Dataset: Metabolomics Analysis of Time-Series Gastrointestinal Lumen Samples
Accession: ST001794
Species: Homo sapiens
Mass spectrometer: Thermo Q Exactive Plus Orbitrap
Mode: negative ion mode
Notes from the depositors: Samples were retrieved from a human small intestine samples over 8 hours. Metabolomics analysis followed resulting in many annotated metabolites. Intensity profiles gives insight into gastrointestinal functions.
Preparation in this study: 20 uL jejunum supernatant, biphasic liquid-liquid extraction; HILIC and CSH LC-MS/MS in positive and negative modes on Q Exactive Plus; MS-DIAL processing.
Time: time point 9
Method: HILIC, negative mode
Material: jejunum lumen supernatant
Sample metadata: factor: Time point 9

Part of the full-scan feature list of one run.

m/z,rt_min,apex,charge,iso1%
220.7656,4.55,3.8e5,-,-
331.6539,4.55,2.1e5,-,-
377.6014,4.55,1.5e5,-,-
245.7624,4.55,1.3e5,-,-
243.7644,4.56,2.6e5,-,-
373.6055,4.56,1.6e5,-,-
333.6517,4.56,9.2e4,-,-
126.9207,4.56,1.5e5,-,-
241.7663,4.56,1.4e5,1,10
226.7597,4.56,1.4e5,-,-
224.7616,4.56,6.0e5,-,-
301.6820,4.56,4.3e5,-,-
375.6034,4.56,2.3e5,-,-
199.8144,4.56,9.0e4,-,-
179.8428,4.56,8.8e4,-,-
181.8408,4.56,8.3e4,-,-
303.6801,4.57,4.8e5,-,-
124.9227,4.57,1.3e5,-,-
299.6840,4.57,1.3e5,-,-
305.6781,4.58,2.5e5,-,-
351.0923,4.58,1.2e5,-,-
226.0345,4.58,1.0e5,-,-
197.8166,4.58,7.5e4,-,-
298.6839,4.59,1.4e5,-,-
296.6855,4.59,2.5e5,-,-
294.6874,4.59,2.3e5,-,-
116.0238,4.59,1.2e5,-,-
448.4690,4.59,1.1e5,-,-
292.6896,4.59,9.5e4,-,-
265.8514,4.59,1.6e5,-,-
357.0446,4.59,8.3e4,-,-
267.8494,4.60,1.6e5,-,-
252.7355,4.60,7.6e4,-,-
449.3371,4.60,7.5e4,-,-
257.7326,4.61,1.5e5,-,-
250.7378,4.61,1.4e5,-,-
259.7305,4.61,1.4e5,-,-
449.3455,4.61,1.2e5,-,-
448.4783,4.62,3.9e5,1,28
448.1228,4.62,2.0e5,1,27
448.2473,4.62,1.6e5,-,-
448.1425,4.63,1.5e5,-,-
448.2575,4.63,1.8e5,1,30
449.2790,4.63,1.4e5,-,-
180.8114,4.64,1.3e5,-,-
448.2761,4.64,5.4e5,-,-
448.1330,4.64,3.3e5,1,30
133.0126,4.64,8.2e4,-,-
178.8137,4.64,3.0e5,-,-
87.0071,4.64,8.5e4,-,-
448.4700,4.65,2.3e5,1,24
176.8158,4.66,1.8e5,-,-
242.0520,4.66,2.2e5,-,-
230.0659,4.66,7.5e4,-,-
243.0498,4.66,1.7e5,1,7
540.3351,4.66,1.2e5,-,-
326.1019,4.66,9.1e4,1,34
80.9152,4.67,2.9e5,-,-
204.0350,4.68,1.0e5,-,-
355.1236,4.69,2.0e5,1,15
115.9191,4.70,3.5e5,-,-
448.1214,4.70,1.8e5,-,-
249.0970,4.70,9.7e4,-,-
216.0501,4.71,6.0e5,1,9
132.8662,4.71,3.9e5,-,-
309.0817,4.71,1.2e5,-,-
238.0763,4.72,1.4e5,-,-
136.8615,4.73,1.3e5,-,-
341.1078,4.73,1.0e5,-,-
87.0071,4.74,8.5e4,-,-
116.0238,4.75,1.3e5,-,-
449.4794,4.75,8.8e4,-,-
449.1312,4.76,8.8e4,-,-
448.4896,4.77,1.8e5,-,-
377.1335,4.77,1.3e5,-,-
96.9585,4.77,7.6e4,-,-
112.0790,4.77,3.4e5,-,-
171.0648,4.77,2.6e5,-,-
112.9840,4.78,2.4e5,-,-
232.9302,4.78,1.4e5,-,-
85.0027,4.78,8.2e4,-,-
115.9191,4.79,2.6e5,-,-
448.1215,4.81,2.3e5,1,29
130.0493,4.81,3.8e5,1,10
449.4816,4.81,9.8e4,-,-
250.0710,4.81,8.8e4,-,-
452.3169,4.84,9.3e4,-,-
112.3269,4.85,4.5e5,-,-
186.0393,4.85,4.0e5,-,-
548.2307,4.85,3.8e5,1,32
589.2321,4.85,1.5e5,-,-
590.2358,4.85,1.1e5,-,-
445.0708,4.85,1.0e5,-,-
531.2980,4.85,8.5e4,-,-
199.0598,4.85,7.8e4,-,-
141.0190,4.85,7.4e4,-,-
511.3006,4.85,5.5e5,1,36
191.0183,4.85,4.4e5,1,11
484.2815,4.85,3.6e5,1,40
112.3294,4.85,2.0e5,-,-
